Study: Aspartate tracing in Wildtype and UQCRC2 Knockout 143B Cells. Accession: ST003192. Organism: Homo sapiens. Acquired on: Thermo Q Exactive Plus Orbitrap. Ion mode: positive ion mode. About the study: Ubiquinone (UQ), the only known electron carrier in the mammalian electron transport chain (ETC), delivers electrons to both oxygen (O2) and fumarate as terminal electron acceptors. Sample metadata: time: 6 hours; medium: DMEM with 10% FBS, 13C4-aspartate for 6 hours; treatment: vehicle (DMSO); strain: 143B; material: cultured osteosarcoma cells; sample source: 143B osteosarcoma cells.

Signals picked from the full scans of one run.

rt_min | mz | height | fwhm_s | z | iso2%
4.55 | 115.087 | 7.7e4 | 23 | - | -
4.55 | 220.009 | 7.6e4 | 9 | - | -
4.55 | 138.055 | 6.2e4 | 56 | - | -
4.55 | 323.095 | 4.6e4 | 16 | - | -
4.55 | 195.138 | 4.2e4 | 131 | - | -
4.55 | 236.164 | 3.9e4 | 12 | - | -
4.55 | 126.066 | 3.9e4 | 16 | - | -
4.58 | 461.210 | 2.5e5 | 19 | - | -
4.58 | 116.034 | 1.4e5 | 22 | - | -
4.58 | 447.214 | 1.3e5 | 19 | - | -
4.58 | 215.139 | 9.1e4 | 29 | - | -
4.58 | 112.076 | 6.8e4 | 52 | - | -
4.58 | 469.196 | 6.7e4 | 16 | - | -
4.58 | 283.114 | 6.4e4 | 25 | - | -
4.58 | 222.149 | 6.1e4 | 87 | - | -
4.58 | 319.222 | 6.1e4 | 23 | - | -
4.58 | 196.118 | 6.0e4 | 38 | - | -
4.58 | 332.185 | 4.8e4 | 38 | - | -
4.58 | 280.055 | 4.2e4 | 23 | - | -
4.58 | 261.120 | 3.7e4 | 12 | - | -
4.60 | 124.076 | 2.1e5 | 27 | - | -
4.60 | 174.112 | 2.0e5 | 29 | - | -
4.60 | 178.123 | 1.7e5 | 110 | - | -
4.60 | 244.104 | 8.4e4 | 20 | - | -
4.60 | 157.097 | 5.2e4 | 102 | - | -
4.60 | 109.076 | 5.1e4 | 22 | - | -
4.60 | 136.076 | 4.8e4 | 35 | - | -
4.60 | 252.144 | 4.4e4 | 19 | - | -
4.60 | 304.175 | 4.3e4 | 33 | - | -
4.60 | 201.123 | 4.3e4 | 12 | - | -
4.60 | 125.038 | 4.1e4 | 16 | - | -
4.60 | 237.184 | 3.8e4 | 14 | - | -
4.60 | 453.174 | 3.5e4 | 16 | - | -
4.60 | 298.095 | 3.1e4 | 13 | - | -
4.63 | 156.102 | 1.6e5 | 38 | - | -
4.63 | 251.070 | 5.9e4 | 23 | - | -
4.63 | 333.176 | 5.2e4 | 9 | - | -
4.63 | 656.251 | 5.0e4 | 27 | - | -
4.63 | 114.062 | 5.0e4 | 6 | - | -
4.63 | 217.118 | 4.5e4 | 35 | - | -
